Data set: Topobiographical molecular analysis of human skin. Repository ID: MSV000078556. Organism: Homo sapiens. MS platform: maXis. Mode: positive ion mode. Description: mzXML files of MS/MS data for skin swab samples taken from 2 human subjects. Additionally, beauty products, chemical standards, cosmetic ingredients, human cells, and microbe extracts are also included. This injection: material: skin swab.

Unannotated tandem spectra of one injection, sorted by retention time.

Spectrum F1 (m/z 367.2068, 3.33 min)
{"mzs": [105.0689, 141.0259, 165.0491, 181.0484, 195.0974, 205.0844, 207.1023, 208.1033, 223.0904, 234.1217, 245.1420, 251.1222, 252.1283, 260.1543, 291.1592, 293.1342, 309.1631, 325.1108, 349.2005, 365.1344, 365.1928, 367.2062], "intensities": [3, 2, 2, 2, 4, 3, 4, 2, 2, 3, 2, 14, 4, 2, 4, 2, 14, 2, 4, 100, 16, 58]}

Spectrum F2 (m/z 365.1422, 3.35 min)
{"mzs": [103.0146, 119.0841, 157.0964, 167.0243, 181.0832, 195.0459, 211.1263, 223.1305, 231.1146, 243.0963, 249.1490, 251.1214, 253.0587, 263.1172, 273.1921, 293.2170, 303.1660, 309.1594, 335.1497, 349.1981, 361.9944, 363.1682], "intensities": [18, 18, 20, 19, 18, 23, 19, 18, 27, 36, 27, 100, 18, 19, 29, 18, 24, 28, 19, 30, 18, 20]}

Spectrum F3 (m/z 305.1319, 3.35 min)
{"mzs": [88.9511, 117.0018, 123.0787, 125.0563, 137.0600, 159.0913, 162.9842, 163.1187, 177.0685, 215.0861, 219.0258, 227.1021, 234.1246, 247.1664, 249.1835, 262.1302, 273.1663, 286.2020, 292.1422, 299.0916, 303.1377, 305.1344], "intensities": [8, 8, 7, 8, 12, 7, 7, 7, 7, 8, 7, 7, 9, 7, 7, 8, 11, 7, 10, 8, 8, 100]}

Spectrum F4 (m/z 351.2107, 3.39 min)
{"mzs": [140.1159, 155.0349, 163.0721, 165.0950, 173.0482, 173.1013, 191.0602, 235.0899, 256.0626, 271.1202, 290.1352, 293.1300, 294.1414, 307.1403, 315.1864, 325.1483, 331.1865, 333.1975, 335.1837, 349.1582, 349.1947, 351.2123], "intensities": [4, 7, 5, 5, 6, 4, 5, 6, 4, 4, 5, 5, 4, 16, 7, 6, 6, 5, 8, 8, 8, 100]}

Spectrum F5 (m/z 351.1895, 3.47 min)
{"mzs": [105.0363, 123.0763, 139.0426, 141.0566, 151.0921, 155.0339, 163.0755, 171.0640, 181.1320, 191.0708, 191.1395, 192.1099, 221.0744, 225.1118, 251.0827, 251.1615, 259.1356, 296.2171, 297.1798, 330.7108, 349.1659, 349.1958], "intensities": [27, 28, 31, 35, 33, 53, 34, 70, 70, 41, 44, 35, 28, 91, 28, 28, 30, 44, 36, 31, 100, 88]}

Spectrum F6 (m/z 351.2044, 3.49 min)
{"mzs": [127.0354, 131.0835, 147.0326, 154.1213, 155.0348, 170.0552, 171.0650, 181.1330, 182.1039, 193.0831, 198.0813, 217.1144, 225.1102, 227.1129, 253.1069, 253.1757, 297.1776, 315.1916, 317.2361, 333.2075, 349.1653, 349.1963], "intensities": [30, 22, 24, 45, 32, 32, 74, 44, 20, 31, 21, 26, 100, 25, 32, 23, 43, 76, 21, 38, 35, 66]}

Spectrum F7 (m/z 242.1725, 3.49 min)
{"mzs": [97.0380, 115.0444, 116.9588, 123.0809, 129.0574, 143.1041, 146.0204, 148.0527, 151.1084, 151.9878, 175.0530, 189.0862, 189.1710, 196.1720, 200.0730, 201.1115, 207.1402, 208.1709, 210.1664, 223.0901, 240.0943, 242.1731], "intensities": [8, 9, 8, 9, 9, 9, 9, 8, 9, 10, 8, 8, 10, 10, 8, 15, 13, 9, 11, 14, 10, 100]}

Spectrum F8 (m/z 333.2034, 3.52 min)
{"mzs": [105.0321, 106.0309, 107.0864, 135.1111, 147.0384, 149.0584, 149.1025, 150.0615, 151.0778, 155.1043, 175.1057, 187.1057, 222.0936, 242.0638, 242.0978, 297.1772, 298.1832, 299.0950, 315.1595, 315.1941, 316.1971, 331.1262], "intensities": [18, 8, 5, 8, 7, 100, 7, 7, 5, 5, 7, 7, 5, 6, 5, 14, 5, 6, 8, 29, 5, 11]}

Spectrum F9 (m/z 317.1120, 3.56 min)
{"mzs": [97.0968, 100.9886, 105.0311, 109.1012, 111.0410, 133.0620, 138.9975, 149.0582, 150.0630, 151.1532, 177.0902, 178.0938, 185.0367, 199.0648, 228.1160, 251.0863, 291.0422, 298.1544, 299.1377, 299.1819, 301.1730, 317.1127], "intensities": [4, 4, 23, 5, 6, 6, 4, 100, 18, 4, 6, 6, 5, 4, 5, 6, 5, 6, 6, 8, 7, 17]}

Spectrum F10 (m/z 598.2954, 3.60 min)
{"mzs": [101.0985, 107.0455, 124.9982, 152.0761, 166.0662, 184.0718, 185.0737, 186.0809, 227.1650, 338.0984, 339.1186, 359.1444, 401.2118, 416.1393, 417.1526, 468.5128, 506.1054, 514.2830, 550.7939, 596.3547, 596.4208, 598.2971], "intensities": [3, 4, 11, 3, 3, 40, 4, 3, 3, 4, 3, 3, 3, 4, 3, 3, 3, 3, 3, 5, 4, 100]}

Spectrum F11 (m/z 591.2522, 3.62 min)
{"mzs": [103.0529, 159.0762, 181.0885, 195.0959, 199.0591, 249.1055, 253.0840, 333.8711, 337.0998, 347.1662, 363.1735, 365.1345, 365.1876, 366.1331, 366.1978, 367.2108, 400.7221, 401.1202, 404.2361, 411.2456, 416.1467, 417.1653], "intensities": [7, 8, 8, 8, 7, 15, 8, 8, 10, 8, 11, 100, 20, 37, 8, 16, 9, 9, 7, 8, 7, 8]}

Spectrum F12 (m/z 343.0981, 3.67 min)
{"mzs": [105.0333, 106.0346, 108.0178, 121.1025, 128.0781, 135.1204, 138.0317, 163.0741, 164.0781, 165.0789, 181.0164, 181.0486, 193.0768, 257.1839, 273.1791, 309.1985, 311.2216, 323.1762, 327.1952, 341.1606, 341.2514, 341.3601], "intensities": [51, 8, 6, 6, 6, 6, 6, 100, 9, 9, 6, 7, 6, 6, 15, 9, 9, 7, 9, 8, 7, 6]}
